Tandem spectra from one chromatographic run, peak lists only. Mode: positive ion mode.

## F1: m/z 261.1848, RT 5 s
- Major, above 50% of base peak: 261.1844
- Moderate, 10-50%: 149.0234
- Minor, below 10%: 116.0537,205.1253,104.0085,205.8855,146.8870,95.0866,95.0512

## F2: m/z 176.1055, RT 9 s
- Major, above 50% of base peak: 135.0792,176.1055,82.0531,134.0712
- Moderate, 10-50%: 95.0619,94.0529,108.0698,88.0220,161.0820,136.0844
- Minor, below 10%: 120.0572,149.0972,83.0618,86.0250,121.1023,107.0503,93.0459,149.0614

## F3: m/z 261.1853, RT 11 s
- Major, above 50% of base peak: 261.1847
- Moderate, 10-50%: 149.0232
- Minor, below 10%: 205.1245,116.0540,105.0718

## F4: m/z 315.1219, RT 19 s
- Major, above 50% of base peak: 149.0597
- Moderate, 10-50%: 105.0352,150.0651
- Minor, below 10%: 266.2284,144.1541,81.9957

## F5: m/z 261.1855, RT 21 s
- Major, above 50% of base peak: 261.1847,149.0234
- Minor, below 10%: 116.0541,205.1250,206.9401,81.0707,150.0284,95.0865,151.9835

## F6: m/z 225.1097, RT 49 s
- Major, above 50% of base peak: 225.1095
- Minor, below 10%: 167.0703,207.1033,99.0445,95.0497,123.0805,203.0028,111.0807,95.0608,206.0822,209.1314,97.0775,84.0814,209.0824,125.0977,109.0663,107.0871,181.0516

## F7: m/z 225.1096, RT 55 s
- Major, above 50% of base peak: 225.1094
- Minor, below 10%: 179.0724,95.0498,167.0703,209.1659,111.0808,99.0445,183.0993,207.1038,123.0804,127.0754,125.0979,93.0704,149.0964,165.0934,139.0771,209.0831,107.0872

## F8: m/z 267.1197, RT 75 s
- Major, above 50% of base peak: 136.0619,245.0106
- Moderate, 10-50%: 209.1192,99.0455,129.1037,84.0820,207.0679,84.0453,244.8877,209.0812,113.9649,95.0867,97.0661,125.0609,107.0869,93.0709,109.0658,81.0710

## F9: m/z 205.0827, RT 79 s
- Major, above 50% of base peak: 205.0866,188.0705,147.0415,146.0600
- Moderate, 10-50%: 149.0960,189.0764,136.0775,93.0714,144.0824,107.0869
- Minor, below 10%: 147.0823,91.0555,95.0503,165.1292,105.0709,147.0645,109.0658,189.1288

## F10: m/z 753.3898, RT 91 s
- Major, above 50% of base peak: 155.0812,127.0866,753.3879
- Moderate, 10-50%: 252.1333,147.0780,365.2228,257.1268,599.3184
- Minor, below 10%: 212.1418,607.3301,337.2287,422.2452,183.1508,101.0723,240.1000,258.1110,241.0851,128.0915

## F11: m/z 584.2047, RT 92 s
- Major, above 50% of base peak: 325.0996,139.0389,147.0586
- Moderate, 10-50%: 291.0861,231.0434,123.0442,326.1017,454.1414,165.0546,149.0745,177.0327,118.0324
- Minor, below 10%: 181.0488,127.0884,437.1586,566.2036,288.0697,327.1025

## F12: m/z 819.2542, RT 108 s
- Major, above 50% of base peak: 556.1998,428.1404,199.0714,276.1338,721.2745,277.1229
- Moderate, 10-50%: 202.0853,166.0861,84.0450,286.1027,539.1766,410.1312,501.1566,382.1348,722.2817,115.0517,819.2547,314.1037

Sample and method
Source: Homo sapiens
MS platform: Q Exactive
Material: skin swab
Title: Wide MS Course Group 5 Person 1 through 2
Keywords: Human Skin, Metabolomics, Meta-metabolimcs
